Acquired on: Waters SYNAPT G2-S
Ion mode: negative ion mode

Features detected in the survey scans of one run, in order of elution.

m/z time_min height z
471.258 7.42 2.4e3 -
345.192 7.42 2.4e3 -
445.243 7.42 2.3e3 -
427.158 7.42 1.9e3 -
433.280 7.42 1.5e3 -
447.260 7.42 1.3e3 1
197.155 7.42 1.0e3 -
309.170 7.42 8.4e2 -
457.278 7.42 7.0e2 -
503.287 7.42 5.4e2 -
239.903 7.42 4.2e2 -
474.240 7.42 3.9e2 -
146.962 7.42 3.4e2 -
335.187 7.50 2.3e3 -
459.259 7.50 1.9e3 -
383.205 7.50 1.3e3 -
461.273 7.50 6.7e2 -
281.175 7.50 6.5e2 -
537.268 7.50 5.2e2 -
461.179 7.50 4.9e2 -
355.157 7.50 4.4e2 -
377.233 7.56 1.9e3 -
209.154 7.56 1.5e3 -
593.370 7.56 1.0e3 -
505.334 7.56 8.3e2 -
351.182 7.56 6.8e2 -
358.169 7.56 5.7e2 -
481.278 7.63 7.9e2 1
359.206 7.63 7.3e2 -
381.192 7.63 6.3e2 -
439.233 7.63 4.0e2 -
498.281 7.63 2.4e2 -
211.170 7.69 7.0e2 -
459.294 7.69 6.6e2 -
471.295 7.69 5.8e2 -
423.274 7.69 3.4e2 -
257.176 7.75 2.2e3 -
409.185 7.75 1.6e3 -
473.276 7.75 6.6e2 -
333.169 7.75 6.4e2 -
483.294 7.75 5.0e2 -
239.074 7.75 3.9e2 -
600.226 7.83 9.6e2 -
280.612 7.83 7.2e2 -
283.192 7.83 6.5e2 -
373.223 7.83 6.4e2 -
223.169 7.83 6.0e2 -
361.164 7.83 4.0e2 -
183.011 7.83 3.2e2 -
409.222 7.83 3.0e2 -
473.309 7.83 2.8e2 -
536.883 7.83 1.8e2 -
289.618 7.89 2.4e3 2
375.239 7.89 1.2e3 -
451.214 7.89 9.1e2 -
480.276 7.89 6.9e2 -
102.933 7.89 3.0e2 -
485.313 7.89 2.3e2 -
385.222 7.97 1.2e3 -
423.237 7.97 3.0e2 -
441.285 7.97 2.5e2 -
128.036 7.97 2.3e2 -
441.252 8.02 1.2e3 -
393.171 8.02 7.8e2 1
187.941 8.02 2.6e2 -
281.122 8.02 2.5e2 -
121.030 8.02 1.8e2 -
453.231 8.10 1.5e3 -
411.238 8.16 8.3e2 -
485.277 8.16 8.3e2 -
266.151 8.16 6.6e2 -
399.237 8.16 3.6e2 -
248.079 8.16 2.9e2 -
104.954 8.16 1.5e2 -
285.117 8.30 1.7e3 -
174.864 8.30 4.9e2 -
295.136 8.30 4.5e2 -
194.924 8.30 3.0e2 -
281.619 8.30 2.3e2 -
551.285 8.35 1.7e3 -
311.222 8.35 8.4e2 -
150.915 8.35 5.3e2 -
588.894 8.35 2.5e2 -
377.270 8.35 1.6e2 -
413.253 8.43 2.3e2 -
144.045 8.43 1.6e2 -
148.920 8.49 2.0e2 -
271.227 8.63 7.3e2 -
192.929 8.63 4.3e2 -
295.225 8.63 4.2e2 -
395.245 8.63 2.6e2 -
309.174 8.68 4.9e2 -
157.930 8.68 3.7e2 -
181.991 8.68 2.5e2 -
313.237 8.76 8.5e2 -
766.762 8.76 2.2e2 -
600.853 8.76 1.9e2 -
297.242 8.82 2.0e3 -
371.242 8.82 5.5e2 -
489.275 8.82 3.9e2 -
343.247 8.82 3.0e2 -
225.059 8.82 2.1e2 -
283.110 8.90 2.5e2 -
426.833 8.90 2.2e2 -
146.923 8.96 3.0e2 -
473.280 9.04 9.9e2 1
250.144 9.04 8.8e2 -
269.211 9.04 6.0e2 -
295.227 9.04 3.9e2 -
318.874 9.04 2.4e2 -
121.030 9.04 1.9e2 -
107.051 9.04 1.7e2 -
279.163 9.09 1.9e2 -
345.152 9.09 1.7e2 -
367.245 9.15 2.3e3 -
399.183 9.15 9.7e2 -
311.167 9.15 8.3e2 -
102.949 9.15 4.5e2 -
150.916 9.23 5.6e2 -
396.889 9.23 5.6e2 -
260.916 9.23 4.4e2 -
240.910 9.23 3.3e2 -
309.146 9.29 1.6e3 -
297.242 9.29 1.1e3 -
328.903 9.29 7.2e2 -
298.246 9.29 3.9e2 -
254.926 9.29 3.1e2 -
190.928 9.37 1.2e3 -
285.244 9.37 5.2e2 -
231.932 9.37 2.4e2 -
263.103 9.37 2.1e2 -
112.051 9.37 1.9e2 -
326.902 9.43 1.2e3 -
283.228 9.43 4.6e2 -
630.795 9.43 4.3e2 -
604.875 9.43 4.1e2 -
546.832 9.43 3.7e2 -
195.051 9.43 2.8e2 -
266.852 9.43 2.5e2 -
468.818 9.43 2.4e2 -
188.011 9.43 2.1e2 -
194.905 9.51 1.9e3 -
102.957 9.51 1.6e3 -
394.889 9.51 1.0e3 -
146.938 9.51 6.8e2 -
294.829 9.51 6.6e2 -
478.846 9.51 5.6e2 -
298.157 9.51 5.0e2 -
177.903 9.51 4.6e2 -
176.895 9.51 4.0e2 -
782.744 9.51 4.0e2 -
165.042 9.51 4.0e2 -
332.844 9.51 3.9e2 -
307.157 9.51 3.3e2 -
750.791 9.51 3.1e2 -
321.209 9.51 3.0e2 -
250.841 9.51 2.9e2 -
144.045 9.51 2.7e2 -
477.198 9.51 2.7e2 -
430.804 9.51 2.4e2 -
322.913 9.51 2.1e2 -
330.902 9.51 2.0e2 -
212.001 9.51 2.0e2 -
171.946 9.51 1.8e2 -
646.855 9.51 1.8e2 -
136.911 9.51 1.8e2 -
117.929 9.56 2.1e3 -
216.853 9.56 1.0e3 -
258.915 9.56 8.7e2 -
377.272 9.56 6.7e2 -
256.845 9.56 6.4e2 -
407.185 9.56 5.7e2 -
798.721 9.56 4.1e2 -
646.771 9.56 4.1e2 -
316.871 9.56 3.8e2 -
195.905 9.56 3.5e2 -
462.876 9.56 3.5e2 -
384.860 9.56 3.0e2 -
379.268 9.56 2.6e2 -
662.734 9.56 2.2e2 -
178.051 9.62 1.4e3 -
206.897 9.62 1.2e3 -
114.934 9.62 8.6e2 -
118.927 9.62 8.1e2 -
199.851 9.62 5.8e2 -
614.822 9.62 5.3e2 -
244.976 9.62 4.0e2 -
154.947 9.62 3.3e2 -
217.855 9.62 3.1e2 -
196.024 9.62 3.1e2 -
536.804 9.62 2.8e2 -
191.058 9.62 2.7e2 -
181.992 9.62 2.5e2 -
682.803 9.62 2.1e2 -
790.683 9.62 2.0e2 -
342.872 9.70 1.4e3 -
562.806 9.70 4.8e2 -
179.056 9.70 4.4e2 -
100.925 9.70 4.1e2 -
442.802 9.70 3.9e2 -
317.952 9.70 3.8e2 -
180.899 9.70 3.6e2 -
840.701 9.70 3.2e2 -
530.862 9.70 3.0e2 -
272.886 9.70 2.5e2 -
406.854 9.70 2.3e2 -
774.707 9.70 1.8e2 -
434.192 9.70 1.4e2 -
306.823 9.76 1.1e3 -
426.832 9.76 8.5e2 -
358.845 9.76 7.7e2 -
578.778 9.76 5.1e2 -
239.835 9.76 3.8e2 -
730.811 9.76 3.3e2 -
720.777 9.76 3.2e2 -
254.810 9.76 3.0e2 -
814.773 9.76 3.0e2 -
544.827 9.76 2.9e2 -
484.788 9.76 2.5e2 -
284.840 9.76 2.2e2 -
338.759 9.76 2.2e2 -
138.019 9.76 2.0e2 -
816.681 9.76 1.7e2 -
238.835 9.84 1.5e3 -
374.811 9.84 5.8e2 -
698.780 9.84 5.2e2 -
201.859 9.84 4.9e2 -
264.856 9.84 4.6e2 -
656.880 9.84 4.4e2 -
594.842 9.84 4.0e2 -
222.871 9.84 3.5e2 -
814.690 9.84 3.4e2 -
296.889 9.84 3.3e2 -
236.841 9.84 3.0e2 -
830.663 9.84 2.4e2 -
512.876 9.84 2.0e2 -
160.936 9.84 2.0e2 -
780.663 9.84 2.0e2 -
341.141 9.90 2.5e3 -
431.191 9.90 1.4e3 -
536.882 9.90 1.3e3 -
410.859 9.90 8.5e2 -
416.883 9.90 5.3e2 -
135.895 9.90 5.2e2 -
308.915 9.90 5.1e2 -
433.186 9.90 4.7e2 -
442.892 9.90 4.4e2 -
184.916 9.90 3.1e2 -
594.748 9.90 2.7e2 -
840.768 9.90 2.6e2 -
184.864 9.90 2.6e2 -
814.675 9.90 2.4e2 -
274.884 9.98 1.7e3 1
307.194 9.98 1.2e3 1
222.840 9.98 1.0e3 -
104.954 9.98 7.9e2 -
290.858 9.98 6.8e2 -
385.937 9.98 3.4e2 -
196.868 9.98 2.8e2 -
392.877 9.98 2.7e2 -
469.901 9.98 2.3e2 -
334.917 9.98 2.1e2 -
578.866 9.98 1.9e2 -
820.722 9.98 1.8e2 -
510.792 10.03 4.5e2 -
730.729 10.03 4.4e2 -
714.754 10.03 4.1e2 -
646.767 10.03 4.0e2 -
312.835 10.03 3.5e2 -
390.784 10.03 3.3e2 -
238.814 10.03 3.2e2 -
353.199 10.03 2.9e2 -
416.802 10.03 2.9e2 -
307.821 10.03 2.8e2 -
766.769 10.03 2.7e2 -
668.752 10.03 2.3e2 -
402.906 10.03 1.8e2 -
132.900 10.03 1.6e2 -
200.858 10.09 1.9e3 -
494.819 10.09 7.8e2 -
198.864 10.09 3.6e2 -
134.061 10.09 3.0e2 -
432.858 10.09 2.7e2 -
726.714 10.09 2.6e2 -
668.768 10.09 2.6e2 -
196.025 10.09 2.0e2 -
678.718 10.09 1.9e2 -
337.204 10.17 1.6e3 1
367.156 10.17 1.1e3 -
383.152 10.17 4.1e2 -
102.932 10.17 4.1e2 -
584.794 10.17 3.2e2 -
778.741 10.17 2.4e2 -
128.929 10.23 7.4e2 -
736.744 10.23 4.2e2 -
183.010 10.23 3.9e2 -
652.795 10.23 3.6e2 -
804.732 10.23 3.6e2 -
772.796 10.23 3.2e2 -
228.902 10.23 2.5e2 -
233.972 10.23 2.2e2 -
309.152 10.23 1.7e2 -
145.924 10.31 5.2e2 -
788.756 10.31 4.1e2 -
798.712 10.31 3.8e2 -
264.966 10.31 2.8e2 -
324.890 10.31 2.6e2 -
560.796 10.31 2.6e2 -
578.774 10.31 2.2e2 -
526.762 10.31 2.2e2 -
101.934 10.36 1.1e3 -
696.770 10.36 4.8e2 -
272.883 10.36 4.7e2 -
183.013 10.36 4.6e2 -
142.928 10.36 3.4e2 -
209.078 10.36 2.7e2 -
458.771 10.36 2.1e2 -
712.745 10.36 1.9e2 -
476.843 10.36 1.4e2 -
688.748 10.36 1.3e2 -
333.134 10.44 7.2e2 -
212.911 10.44 6.6e2 -
390.882 10.44 4.4e2 -
710.744 10.44 3.6e2 -
762.758 10.44 3.5e2 -
236.961 10.44 3.4e2 -
296.871 10.44 2.3e2 -
816.771 10.44 2.2e2 -
836.699 10.44 2.0e2 -
421.225 10.44 1.5e2 -
280.897 10.50 5.1e2 -
322.796 10.50 2.4e2 -
638.816 10.50 2.3e2 -
512.879 10.50 1.6e2 -
137.891 10.50 1.3e2 -
365.140 10.56 5.2e2 -
588.895 10.56 5.1e2 -
500.847 10.56 4.3e2 -
237.944 10.56 4.3e2 -
246.038 10.56 2.9e2 -
644.757 10.56 2.3e2 -
392.875 10.56 2.2e2 -
275.886 10.56 1.9e2 -
789.756 10.56 1.5e2 -
348.890 10.64 1.1e3 -
364.873 10.64 2.8e2 -
842.772 10.64 2.6e2 -
185.007 10.64 2.5e2 -
834.755 10.64 2.2e2 -
167.032 10.64 1.7e2 -
409.310 10.69 8.9e2 -
141.923 10.69 5.0e2 -
432.846 10.69 3.3e2 -
444.892 10.69 1.9e2 -
664.825 10.69 1.8e2 -
670.760 10.69 1.5e2 -
274.976 10.69 1.1e2 -
280.899 10.83 4.5e2 -
612.814 10.83 3.1e2 -
542.828 10.91 5.7e2 -
348.884 10.91 4.6e2 -
470.894 10.91 3.2e2 -
578.782 10.91 2.1e2 -
306.828 10.91 1.9e2 -
101.942 10.91 1.8e2 -
147.067 10.91 1.5e2 -
280.908 10.97 5.7e2 -
138.019 10.97 3.2e2 -
469.902 10.97 2.9e2 -
516.809 10.97 2.8e2 -
195.051 10.97 1.8e2 -
537.887 10.97 1.6e2 -
824.802 11.02 6.4e2 -
832.742 11.02 3.6e2 -
486.866 11.02 3.2e2 -
804.750 11.02 3.0e2 -
578.868 11.02 2.8e2 -
849.685 11.02 2.0e2 -
256.902 11.02 1.8e2 -
610.821 11.10 3.8e2 -
338.866 11.10 3.1e2 -
772.800 11.16 4.8e2 -
237.945 11.16 4.2e2 -
758.813 11.16 2.4e2 -
696.781 11.16 2.4e2 -
434.854 11.16 1.9e2 -
228.883 11.16 1.7e2 -
847.724 11.16 1.5e2 -
327.126 11.16 1.2e2 -
764.760 11.24 4.5e2 -
125.929 11.24 3.2e2 -
392.877 11.24 2.8e2 -
179.055 11.24 2.6e2 -
224.999 11.24 2.2e2 -
149.995 11.24 1.8e2 -
246.036 11.24 1.5e2 -
187.097 11.30 4.2e2 -
600.783 11.30 2.7e2 -
181.991 11.30 2.1e2 -
114.990 11.30 1.5e2 -
